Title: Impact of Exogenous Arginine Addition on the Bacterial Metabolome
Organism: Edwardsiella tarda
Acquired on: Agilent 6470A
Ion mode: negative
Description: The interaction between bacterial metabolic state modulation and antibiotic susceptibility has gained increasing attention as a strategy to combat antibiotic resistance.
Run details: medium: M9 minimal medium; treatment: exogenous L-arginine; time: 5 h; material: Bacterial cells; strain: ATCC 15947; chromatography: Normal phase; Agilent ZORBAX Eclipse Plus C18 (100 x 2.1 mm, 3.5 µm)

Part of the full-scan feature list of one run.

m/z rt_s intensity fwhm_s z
105.312 556 1.1e6 6 -
110.494 556 1.1e6 6 -
1020.535 556 8.5e5 6 -
649.276 556 7.8e5 9 -
1352.808 556 5.6e5 3 -
403.225 556 5.5e5 7 -
232.642 556 5.1e5 4 -
464.933 557 1.3e6 4 -
423.834 557 1.3e6 6 -
224.789 557 1.0e6 4 -
421.175 557 9.6e5 4 -
550.314 557 8.4e5 4 -
1000.805 557 7.4e5 6 -
506.284 557 1.8e6 7 -
943.580 557 1.8e6 4 1
436.212 557 1.4e6 8 -
594.236 557 8.5e5 8 -
130.970 557 7.4e5 12 -
1416.834 557 7.1e5 5 -
524.236 557 5.9e5 3 -
170.986 557 4.5e5 5 -
253.290 557 4.2e5 3 -
421.084 558 1.7e6 3 -
578.310 558 6.2e5 5 -
1087.523 558 5.8e5 2 -
130.917 558 5.4e5 5 -
534.270 558 2.8e6 9 -
601.255 558 1.9e6 9 -
421.193 558 9.0e5 4 -
116.324 558 6.9e5 4 -
133.066 558 6.1e5 9 -
804.215 558 5.6e5 3 -
293.179 558 2.7e6 8 1
669.243 558 1.2e6 10 -
116.074 558 1.1e6 4 -
520.302 558 8.5e5 3 -
491.228 558 6.5e5 4 -
119.573 558 5.0e5 7 -
116.905 558 4.4e5 6 -
558.214 558 4.0e5 4 -
130.937 558 3.2e5 5 -
569.336 559 1.1e6 4 -
422.265 559 5.6e5 3 -
463.208 560 6.3e5 11 -
629.358 560 5.8e5 4 -
583.351 561 2.9e6 4 1
647.216 561 6.9e5 8 -
564.329 561 5.9e5 4 -
373.010 561 3.7e5 109 -
462.262 561 3.7e5 6 -
281.248 561 2.7e6 5 1
255.232 562 1.6e6 5 1
588.253 562 6.9e5 5 -
113.069 562 6.9e5 5 -
475.290 562 5.9e5 5 -
614.268 562 4.7e5 5 -
115.923 562 4.5e5 6 -
656.241 562 3.6e5 5 -
599.346 563 2.4e6 5 1
116.931 564 3.3e5 7 -
640.347 564 3.2e5 6 -
540.330 565 4.8e5 4 -
228.963 566 3.2e5 46 -
112.980 567 3.6e5 13 -
418.661 567 3.4e5 6 -
613.361 567 3.3e5 5 -
418.672 568 4.3e5 3 -
167.010 569 7.9e5 6 -
464.294 569 6.3e5 9 -
619.182 569 4.0e5 7 -
506.213 569 3.5e5 6 -
105.311 569 2.4e6 6 -
625.199 569 2.3e6 7 -
536.299 569 1.8e6 5 1
105.560 569 1.0e6 7 -
693.187 569 8.1e5 6 -
645.450 569 6.3e5 40 -
843.480 569 6.1e5 5 1
564.293 569 6.0e5 8 1
105.562 569 4.1e5 7 -
521.161 569 3.4e5 6 -
423.837 570 1.0e6 4 -
115.924 570 6.6e5 19 -
425.249 570 5.6e5 21 -
115.943 570 4.9e5 8 -
479.195 570 4.1e5 7 -
612.331 570 3.9e5 5 -
253.223 570 3.7e5 6 -
116.952 570 3.4e5 8 -
418.660 571 1.0e6 4 -
118.925 571 1.0e6 3 -
626.202 571 6.1e5 6 -
115.897 571 4.7e5 9 -
371.291 571 4.4e5 5 -
130.972 571 4.4e5 7 -
130.916 571 4.3e5 9 -
957.765 571 3.8e5 7 1
116.905 571 3.3e5 6 -
540.309 571 7.7e5 5 1
584.298 571 7.2e5 6 1
